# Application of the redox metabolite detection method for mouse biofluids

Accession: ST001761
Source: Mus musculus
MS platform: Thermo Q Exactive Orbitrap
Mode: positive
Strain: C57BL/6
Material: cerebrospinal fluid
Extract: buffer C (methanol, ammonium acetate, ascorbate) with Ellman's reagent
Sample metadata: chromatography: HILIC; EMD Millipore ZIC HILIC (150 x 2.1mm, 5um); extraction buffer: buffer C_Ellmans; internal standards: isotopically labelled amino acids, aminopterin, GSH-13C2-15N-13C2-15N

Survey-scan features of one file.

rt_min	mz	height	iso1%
5.17	172.097	3.2e4	-
5.17	252.123	3.1e4	-
5.17	189.148	2.8e4	-
5.17	103.955	2.7e4	-
5.17	141.051	2.7e4	-
5.17	665.465	2.7e4	-
5.17	314.146	2.4e4	-
5.17	138.055	2.4e4	-
5.17	166.144	2.4e4	-
5.17	212.164	2.3e4	-
5.17	79.021	2.0e4	-
5.20	476.394	9.8e4	-
5.20	930.847	6.0e4	-
5.20	352.123	5.2e4	-
5.20	476.321	4.5e4	-
5.20	864.798	3.4e4	-
5.20	220.182	3.2e4	-
5.20	317.149	3.0e4	-
5.20	191.111	2.7e4	-
5.20	188.129	2.6e4	-
5.20	197.154	2.6e4	-
5.20	810.752	2.5e4	-
5.20	144.175	2.4e4	-
5.20	369.351	2.3e4	-
5.22	630.048	9.0e4	-
5.22	408.368	4.7e4	-
5.22	341.397	4.4e4	-
5.22	173.119	3.3e4	-
5.22	329.159	3.1e4	-
5.22	191.067	3.0e4	-
5.22	123.080	2.8e4	-
5.22	626.534	2.5e4	-
5.22	150.121	2.4e4	-
5.22	235.154	2.2e4	-
5.22	293.195	1.9e4	-
5.25	138.043	6.5e4	-
5.25	143.154	6.1e4	-
5.25	275.258	3.3e4	-
5.25	223.063	2.8e4	-
5.25	153.127	2.5e4	-
5.25	334.113	2.4e4	-
5.27	374.105	3.8e4	-
5.27	804.941	3.4e4	-
5.27	370.431	3.3e4	-
5.27	411.179	2.6e4	-
5.27	158.190	2.5e4	-
5.27	277.237	2.4e4	-
5.27	230.175	2.3e4	-
5.30	326.378	3.5e4	-
5.30	621.439	3.4e4	-
5.30	280.162	2.3e4	-
5.32	112.050	1.1e5	-
5.32	364.341	4.7e4	-
5.32	378.357	4.0e4	-
5.32	601.522	3.7e4	-
5.32	510.311	3.5e4	-
5.32	287.221	3.1e4	-
5.32	242.284	3.0e4	-
5.32	228.098	2.7e4	-
5.32	193.122	2.7e4	-
5.32	334.338	2.5e4	-
5.32	229.199	2.5e4	-
5.32	663.453	2.4e4	-
5.35	312.362	4.4e4	-
5.35	196.126	2.6e4	-
5.37	126.055	2.0e4	-
5.37	361.222	2.0e4	-
5.37	150.128	1.9e4	-
5.40	117.139	4.2e4	-
5.40	239.128	2.1e4	-
5.42	284.331	3.5e4	-
5.42	128.071	3.0e4	-
5.42	600.467	2.7e4	-
5.42	332.005	2.5e4	-
5.44	125.096	3.4e4	-
5.44	256.175	3.1e4	-
5.44	164.136	2.7e4	-
5.44	854.884	2.6e4	-
5.44	928.830	2.3e4	-
5.44	122.060	2.3e4	-
5.44	461.272	2.1e4	-
5.44	126.066	1.9e4	-
5.47	129.066	6.2e4	-
5.47	121.072	2.6e4	-
5.47	473.102	2.3e4	-
5.47	444.404	1.8e4	-
5.49	449.366	8.3e4	-
5.49	350.326	7.5e4	-
5.49	111.055	6.5e4	-
5.49	518.432	5.1e4	-
5.49	155.081	3.6e4	-
5.49	74.060	2.8e4	-
5.49	483.408	2.3e4	-
5.49	131.085	2.1e4	-
5.49	122.096	2.1e4	-
5.52	448.290	1.1e5	-
5.52	460.269	7.4e4	-
5.52	291.252	3.5e4	-
5.52	149.013	2.9e4	-
5.52	444.308	2.8e4	-
